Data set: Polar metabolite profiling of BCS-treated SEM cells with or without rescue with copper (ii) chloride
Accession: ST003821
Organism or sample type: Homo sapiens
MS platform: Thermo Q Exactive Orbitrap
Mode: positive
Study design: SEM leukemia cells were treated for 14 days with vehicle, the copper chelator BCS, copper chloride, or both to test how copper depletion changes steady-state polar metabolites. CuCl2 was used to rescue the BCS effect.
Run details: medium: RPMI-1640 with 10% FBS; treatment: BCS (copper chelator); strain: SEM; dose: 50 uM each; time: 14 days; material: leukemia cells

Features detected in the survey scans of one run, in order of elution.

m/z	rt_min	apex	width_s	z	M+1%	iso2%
195.138	3.06	7.4e4	13	-	-	-
187.180	3.09	2.9e5	116	-	-	-
142.043	3.09	2.6e5	13	-	-	-
116.143	3.09	1.1e5	22	-	-	-
282.108	3.09	1.1e5	44	-	-	-
216.050	3.09	8.6e4	10	-	-	-
181.122	3.09	7.8e4	10	-	-	-
125.017	3.11	4.4e5	13	-	-	-
246.170	3.11	1.3e5	21	-	-	-
434.333	3.11	9.6e4	52	-	-	-
283.128	3.11	9.5e4	19	-	-	-
112.039	3.14	1.3e5	12	-	-	-
387.104	3.14	1.2e5	19	-	-	-
261.048	3.14	1.1e5	15	-	-	-
120.066	3.16	1.5e5	24	-	-	-
157.170	3.16	1.5e5	36	-	-	-
141.102	3.16	1.5e5	28	-	-	-
445.382	3.16	1.3e5	63	-	-	-
368.163	3.16	7.7e4	12	-	-	-
189.066	3.19	2.8e5	33	-	-	-
186.124	3.19	9.5e4	13	-	-	-
139.123	3.19	6.9e4	9	-	-	-
113.023	3.21	4.6e5	13	-	-	-
247.021	3.21	2.8e5	10	-	-	-
262.995	3.21	2.7e5	12	-	-	-
761.985	3.21	2.0e5	22	-	-	-
326.086	3.21	1.3e5	7	-	-	-
215.139	3.21	1.1e5	40	-	-	-
212.103	3.24	4.3e5	29	-	-	-
128.071	3.24	3.6e5	113	-	-	-
130.050	3.24	3.3e5	25	-	-	-
138.055	3.24	2.4e5	59	-	-	-
386.046	3.24	2.3e5	38	-	-	-
257.066	3.24	2.1e5	16	-	-	-
146.081	3.24	2.0e5	22	-	-	-
188.092	3.24	1.7e5	66	-	-	-
529.999	3.24	1.7e5	10	-	-	-
472.914	3.24	1.5e5	22	-	-	-
253.082	3.24	1.4e5	25	-	-	-
250.093	3.24	9.5e4	10	-	-	-
239.102	3.24	7.3e4	9	-	-	-
214.071	3.26	2.1e5	25	-	-	-
137.090	3.26	1.3e5	25	-	-	-
171.065	3.26	8.7e4	10	-	-	-
498.879	3.29	4.5e5	38	-	-	-
170.045	3.29	4.2e5	21	-	-	-
245.065	3.29	1.4e5	54	-	-	-
119.060	3.29	1.1e5	26	-	-	-
500.875	3.29	1.1e5	35	-	-	-
163.148	3.29	7.8e4	21	-	-	-
240.069	3.29	7.4e4	28	-	-	-
187.071	3.31	5.5e5	18	-	-	-
162.076	3.31	3.9e5	22	-	-	-
282.206	3.31	8.9e4	18	-	-	-
226.159	3.31	8.3e4	24	-	-	-
626.009	3.34	3.5e5	16	1	30	-
154.086	3.34	1.7e5	66	-	-	-
255.097	3.34	1.4e5	28	-	-	-
148.097	3.34	1.3e5	18	-	-	-
233.092	3.34	1.2e5	28	-	-	-
311.178	3.34	1.1e5	98	-	-	-
108.044	3.34	1.1e5	15	-	-	-
484.253	3.34	9.6e4	55	-	-	-
216.196	3.34	9.2e4	71	-	-	-
311.073	3.36	6.1e5	19	1	19	-
461.358	3.36	3.9e5	18	1	30	-
202.071	3.36	3.7e5	18	-	-	-
225.039	3.36	3.5e5	18	-	-	-
140.082	3.36	3.2e5	16	-	-	-
188.079	3.36	3.1e5	16	-	-	-
518.256	3.36	2.8e5	94	-	-	-
368.089	3.36	2.8e5	43	-	-	-
154.044	3.36	1.6e5	70	-	-	-
386.161	3.36	1.5e5	60	-	-	-
370.167	3.36	1.3e5	57	-	-	-
272.060	3.36	1.3e5	7	-	-	-
286.248	3.36	1.2e5	9	-	-	-
171.047	3.36	1.1e5	16	-	-	-
226.118	3.36	1.0e5	27	-	-	-
428.382	3.36	9.3e4	29	-	-	-
537.020	3.36	7.9e4	9	-	-	-
926.819	3.36	7.6e4	10	-	-	-
473.030	3.36	7.2e4	7	-	-	-
167.095	3.38	7.3e5	25	-	-	-
199.108	3.38	4.3e5	46	-	-	-
662.018	3.38	3.0e5	26	-	-	-
196.108	3.38	1.5e5	31	-	-	-
131.060	3.38	1.5e5	18	-	-	-
162.102	3.38	1.2e5	44	-	-	-
250.988	3.38	1.2e5	50	-	-	-
200.092	3.38	1.1e5	38	-	-	-
159.186	3.38	1.1e5	82	-	-	-
166.090	3.41	4.9e5	19	-	-	-
166.103	3.41	3.1e5	29	-	-	-
187.108	3.41	2.8e5	20	-	-	-
312.126	3.41	1.4e5	67	-	-	-
233.175	3.41	1.1e5	36	-	-	-
365.205	3.41	1.1e5	85	-	-	-
185.082	3.41	1.1e5	13	-	-	-
356.167	3.41	1.0e5	69	-	-	-
280.162	3.41	1.0e5	58	-	-	-
137.096	3.41	9.9e4	109	-	-	-
121.028	3.41	8.5e4	24	-	-	-
255.050	3.43	4.5e5	38	-	-	-
474.008	3.43	3.3e5	23	-	-	-
219.097	3.43	2.4e5	20	-	-	-
347.143	3.43	2.3e5	18	-	-	-
900.853	3.43	1.9e5	19	-	-	-
224.055	3.43	1.8e5	25	-	-	-
223.071	3.43	1.5e5	46	-	-	-
362.156	3.43	1.3e5	66	-	-	-
185.100	3.43	1.2e5	7	-	-	-
80.049	3.43	1.2e5	102	-	-	-
290.269	3.43	1.2e5	98	-	-	-
142.050	3.43	1.2e5	16	-	-	-
126.091	3.43	1.0e5	22	-	-	-
207.124	3.43	8.7e4	26	-	-	-
561.071	3.43	7.9e4	12	-	-	-
239.066	3.46	7.0e5	41	-	-	-
532.014	3.46	4.5e5	25	1	33	-
207.074	3.46	3.9e5	12	-	-	-
144.065	3.46	2.4e5	64	-	-	-
194.092	3.46	1.9e5	45	-	-	-
234.149	3.46	1.8e5	86	-	-	-
166.107	3.46	1.7e5	31	-	-	-
896.842	3.46	1.7e5	19	-	-	-
906.891	3.46	1.6e5	22	-	-	-
285.107	3.46	1.3e5	16	-	-	-
282.115	3.46	1.2e5	64	-	-	-
199.060	3.46	9.4e4	15	-	-	-
112.087	3.46	9.2e4	40	-	-	-
663.020	3.46	9.0e4	15	-	-	-
294.205	3.46	8.6e4	18	-	-	-
212.055	3.46	8.4e4	15	-	-	-
201.123	3.46	7.0e4	12	-	-	-
111.055	3.48	5.9e5	15	-	-	-
910.845	3.48	5.3e5	23	1	41	41
894.846	3.48	3.8e5	22	-	-	-
101.067	3.48	2.5e5	15	-	-	-
185.083	3.48	1.8e5	19	-	-	-
907.887	3.48	1.5e5	29	-	-	-
103.075	3.48	1.2e5	13	-	-	-
97.652	3.48	1.1e5	12	-	-	-
601.144	3.48	9.1e4	20	-	-	-
195.138	3.48	7.9e4	32	-	-	-
599.056	3.51	4.7e5	26	1	33	-
172.054	3.51	2.1e5	23	-	-	-
142.069	3.51	2.0e5	31	-	-	-
193.061	3.51	1.4e5	31	-	-	-
205.064	3.51	1.4e5	20	-	-	-
175.090	3.51	1.2e5	136	-	-	-
155.027	3.51	1.2e5	13	-	-	-
350.156	3.51	1.1e5	82	-	-	-
122.060	3.51	1.0e5	21	-	-	-
161.107	3.51	1.0e5	19	-	-	-
186.149	3.51	9.2e4	12	-	-	-
100.063	3.53	3.2e5	16	-	-	-
157.043	3.53	2.5e5	20	-	-	-
483.907	3.53	1.8e5	32	-	-	-
763.509	3.53	1.6e5	12	-	-	-
199.119	3.53	1.0e5	9	-	-	-
255.170	3.53	9.9e4	15	-	-	-
295.210	3.53	9.6e4	20	-	-	-
126.055	3.56	6.3e5	26	-	-	-
102.068	3.56	3.8e5	15	-	-	-
186.089	3.56	2.0e5	18	-	-	-
120.068	3.56	1.8e5	10	-	-	-
121.040	3.56	1.8e5	25	-	-	-
442.911	3.56	1.7e5	44	-	-	-
315.070	3.56	1.5e5	22	-	-	-
457.302	3.56	1.4e5	26	-	-	-
301.089	3.56	1.3e5	94	-	-	-
905.889	3.58	4.0e5	22	-	-	-
176.037	3.58	3.4e5	22	-	-	-
199.180	3.58	2.5e5	106	-	-	-
169.061	3.58	2.3e5	28	-	-	-
116.071	3.58	2.3e5	28	-	-	-
121.076	3.58	2.2e5	29	-	-	-
895.847	3.58	2.1e5	20	-	-	-
134.060	3.58	2.1e5	12	-	-	-
259.092	3.58	1.8e5	28	-	-	-
251.082	3.58	1.6e5	42	-	-	-
204.123	3.58	1.4e5	47	-	-	-
123.080	3.58	1.4e5	67	-	-	-
445.176	3.58	1.4e5	147	-	-	-
97.101	3.58	1.3e5	18	-	-	-
97.652	3.58	1.3e5	7	-	-	-
125.107	3.58	1.3e5	16	-	-	-
481.940	3.58	1.3e5	29	-	-	-
422.976	3.58	1.1e5	41	-	-	-
445.381	3.58	1.0e5	10	-	-	-
136.076	3.58	9.5e4	42	-	-	-
154.086	3.58	9.5e4	42	-	-	-
159.157	3.58	7.9e4	40	-	-	-
152.070	3.60	7.7e5	15	-	-	-
168.065	3.60	5.6e5	18	-	-	-
270.315	3.60	3.7e5	35	1	27	-
175.053	3.60	3.2e5	25	-	-	-
184.108	3.60	2.3e5	22	-	-	-
371.314	3.60	2.2e5	139	-	-	-
139.050	3.60	2.2e5	26	-	-	-
127.050	3.60	2.0e5	16	-	-	-
484.900	3.60	1.9e5	32	-	-	-
235.007	3.60	1.3e5	7	-	-	-
175.148	3.60	1.2e5	9	-	-	-
452.321	3.60	1.1e5	73	-	-	-
132.102	3.60	9.3e4	34	-	-	-
273.072	3.60	9.1e4	13	-	-	-
149.074	3.60	8.5e4	13	-	-	-
266.066	3.60	8.2e4	10	-	-	-
95.060	3.63	5.1e5	16	-	-	-
124.087	3.63	3.6e5	102	-	-	-
150.055	3.63	3.1e5	13	-	-	-
146.117	3.63	2.9e5	18	-	-	-
147.092	3.63	2.8e5	121	-	-	-
172.116	3.63	2.5e5	108	-	-	-
385.048	3.63	2.2e5	15	-	-	-
238.090	3.63	2.0e5	101	-	-	-
448.231	3.63	1.9e5	43	-	-	-
279.058	3.63	1.4e5	13	-	-	-
282.115	3.63	1.3e5	41	-	-	-
326.105	3.63	1.2e5	34	-	-	-
214.091	3.65	5.7e5	64	-	-	-
169.049	3.65	4.9e5	20	-	-	-
523.955	3.65	3.9e5	29	-	-	-
204.086	3.65	1.8e5	20	-	-	-
354.074	3.65	1.5e5	31	-	-	-
177.066	3.65	1.4e5	37	-	-	-
194.085	3.65	1.4e5	35	-	-	-
286.097	3.65	1.0e5	34	-	-	-
112.039	3.65	9.5e4	12	-	-	-
312.125	3.65	9.3e4	19	-	-	-
704.572	3.65	9.3e4	15	-	-	-
366.074	3.65	9.2e4	6	-	-	-
537.192	3.65	8.6e4	15	-	-	-
252.105	3.65	7.5e4	9	-	-	-
175.144	3.65	7.0e4	15	-	-	-
213.098	3.68	7.8e5	72	-	-	-
195.076	3.68	7.8e5	25	-	-	-
381.019	3.68	4.0e5	23	-	-	-
283.078	3.68	2.9e5	146	-	-	-
174.076	3.68	1.7e5	15	-	-	-
162.022	3.68	1.5e5	10	-	-	-
459.992	3.68	1.1e5	41	-	-	-
354.335	3.68	8.9e4	12	-	-	-
287.221	3.68	8.1e4	15	-	-	-
595.955	3.68	7.8e4	12	-	-	-
487.004	3.70	7.2e5	47	1	27	-
191.128	3.70	1.5e5	131	-	-	-
254.084	3.70	1.5e5	109	-	-	-
124.039	3.70	1.3e5	75	-	-	-
174.112	3.70	8.0e4	25	-	-	-
229.082	3.73	8.1e5	28	1	16	-
446.027	3.73	2.7e5	26	-	-	-
445.917	3.73	1.7e5	19	-	-	-
170.092	3.73	1.7e5	29	-	-	-
362.156	3.73	1.5e5	79	-	-	-
441.437	3.73	1.5e5	10	-	-	-
450.585	3.73	1.4e5	12	-	-	-
139.075	3.73	1.2e5	60	-	-	-
109.076	3.73	1.2e5	16	-	-	-
140.071	3.73	8.0e4	19	-	-	-
81.045	3.75	3.5e5	12	-	-	-
228.232	3.75	1.4e5	84	-	-	-
73.065	3.75	1.1e5	34	-	-	-
141.091	3.75	9.8e4	28	-	-	-
91.054	3.75	9.5e4	73	-	-	-
428.950	3.77	3.1e5	42	-	-	-
345.080	3.77	1.3e5	25	-	-	-
280.162	3.77	1.1e5	51	-	-	-
489.000	3.77	1.1e5	19	-	-	-
79.021	3.77	1.0e5	121	-	-	-
314.146	3.77	9.9e4	32	-	-	-
274.274	3.77	9.3e4	19	-	-	-
216.086	3.80	4.5e5	34	-	-	-
111.493	3.80	2.9e5	71	-	-	-
251.047	3.80	2.5e5	156	-	-	-
226.074	3.80	1.5e5	16	-	-	-
242.284	3.80	1.2e5	12	-	-	-
172.169	3.80	1.1e5	12	-	-	-
283.092	3.80	1.1e5	26	-	-	-
235.169	3.80	1.1e5	15	-	-	-
270.115	3.80	1.0e5	48	-	-	-
123.117	3.80	8.1e4	16	-	-	-
375.092	3.80	7.7e4	9	-	-	-
136.105	3.80	7.2e4	19	-	-	-
186.076	3.82	4.0e5	47	-	-	-
213.123	3.82	9.5e4	50	-	-	-
298.103	3.82	9.1e4	7	-	-	-
447.940	3.85	1.7e5	22	-	-	-
447.049	3.85	1.0e5	13	-	-	-
205.191	3.85	8.5e4	28	-	-	-
274.092	3.85	7.2e4	6	-	-	-
178.123	3.87	9.5e4	36	-	-	-
107.070	3.87	6.4e4	9	-	-	-
381.169	3.90	1.5e5	29	-	-	-
234.091	3.90	7.3e4	22	-	-	-
161.096	3.90	7.0e4	12	-	-	-
215.066	3.92	2.9e5	41	-	-	-
181.090	3.92	1.7e5	20	-	-	-
113.023	3.92	1.7e5	12	-	-	-
233.174	3.92	1.5e5	35	-	-	-
135.055	3.92	1.2e5	10	-	-	-
152.128	3.92	1.1e5	26	-	-	-
350.156	3.92	1.1e5	67	-	-	-
441.432	3.92	1.1e5	12	-	-	-
493.980	3.92	1.1e5	10	-	-	-
90.547	3.92	1.0e5	23	-	-	-
316.176	3.92	9.3e4	38	-	-	-
252.997	3.92	9.3e4	73	-	-	-
353.206	3.92	7.3e4	10	-	-	-
429.951	3.92	6.8e4	12	-	-	-
842.944	3.94	5.3e5	61	-	-	-
843.939	3.94	4.7e5	39	-	-	-
237.039	3.94	2.6e5	13	-	-	-
272.076	3.94	2.5e5	12	-	-	-
172.152	3.94	1.9e5	146	-	-	-
230.066	3.94	1.8e5	31	-	-	-
259.081	3.94	1.7e5	55	-	-	-
215.055	3.94	1.5e5	25	-	-	-
169.122	3.94	1.2e5	20	-	-	-
285.107	3.94	1.1e5	20	-	-	-
272.185	3.94	9.5e4	12	-	-	-
217.107	3.94	8.8e4	12	-	-	-
172.141	3.94	8.5e4	44	-	-	-
127.112	3.94	7.7e4	20	-	-	-
313.102	3.94	7.6e4	9	-	-	-
704.571	3.94	7.2e4	10	-	-	-
445.935	3.97	4.6e5	57	-	-	-
461.206	3.97	1.5e5	61	-	-	-
254.066	3.99	8.6e4	9	-	-	-
181.122	3.99	7.7e4	16	-	-	-
446.037	4.02	1.3e5	13	-	-	-
212.055	4.02	9.6e4	12	-	-	-
818.926	4.02	9.0e4	25	-	-	-
813.677	4.02	8.4e4	16	-	-	-
372.318	4.02	7.5e4	15	-	-	-
209.044	4.02	7.1e4	7	-	-	-
174.112	4.02	6.5e4	16	-	-	-
176.092	4.04	2.3e5	22	-	-	-
569.171	4.04	1.6e5	34	-	-	-
844.940	4.04	1.3e5	63	-	-	-
445.926	4.07	2.8e5	55	-	-	-
90.108	4.07	1.2e5	25	-	-	-
484.254	4.07	1.2e5	54	-	-	-
253.082	4.07	1.2e5	38	-	-	-
202.065	4.07	1.1e5	9	-	-	-
330.007	4.07	1.1e5	19	-	-	-
240.142	4.07	8.8e4	29	-	-	-
195.138	4.07	8.7e4	13	-	-	-
226.119	4.07	6.9e4	17	-	-	-
243.061	4.09	1.7e5	48	-	-	-
363.106	4.09	1.5e5	13	-	-	-
369.001	4.09	1.3e5	67	-	-	-
149.117	4.09	1.2e5	109	-	-	-
441.444	4.09	1.1e5	13	-	-	-
374.363	4.09	8.4e4	12	-	-	-
245.194	4.09	8.3e4	22	-	-	-
168.069	4.09	7.1e4	19	-	-	-
112.039	4.11	6.9e5	15	-	-	-
158.190	4.11	2.5e5	16	-	-	-
150.112	4.11	2.1e5	17	-	-	-
396.959	4.11	2.0e5	29	-	-	-
338.341	4.11	1.1e5	57	-	-	-
121.028	4.11	9.6e4	38	-	-	-
326.105	4.11	8.1e4	17	-	-	-
184.097	4.11	7.9e4	17	-	-	-
126.091	4.11	7.2e4	12	-	-	-
285.053	4.14	1.9e5	20	-	-	-
450.972	4.14	1.6e5	20	-	-	-
434.332	4.14	1.3e5	61	-	-	-
185.117	4.14	7.2e4	7	-	-	-
165.091	4.14	6.9e4	17	-	-	-
197.128	4.14	6.8e4	15	-	-	-
113.071	4.16	5.4e5	6	-	-	-
90.547	4.16	1.4e5	19	-	-	-
234.149	4.16	9.7e4	15	-	-	-
114.055	4.16	9.3e4	55	-	-	-
188.129	4.16	8.5e4	9	-	-	-
241.082	4.16	8.0e4	17	-	-	-
353.004	4.16	7.7e4	7	-	-	-
107.385	4.16	7.0e4	13	-	-	-
203.103	4.16	6.9e4	16	-	-	-
208.169	4.19	1.0e5	13	-	-	-
491.982	4.21	7.4e5	143	-	-	-
247.038	4.21	3.4e5	32	-	-	-
161.038	4.21	2.8e5	10	-	-	-
335.105	4.21	2.7e5	20	-	-	-
446.027	4.21	1.9e5	23	-	-	-
445.916	4.21	1.2e5	16	-	-	-
211.096	4.21	1.1e5	35	-	-	-
441.059	4.21	9.3e4	10	-	-	-
143.027	4.24	2.1e5	15	-	-	-
414.050	4.24	1.5e5	9	-	-	-
116.143	4.24	8.9e4	28	-	-	-
243.050	4.26	5.3e5	42	1	16	-
447.940	4.26	1.6e5	15	-	-	-
450.583	4.26	1.3e5	41	-	-	-
290.269	4.26	9.3e4	29	-	-	-
298.102	4.26	9.2e4	26	-	-	-
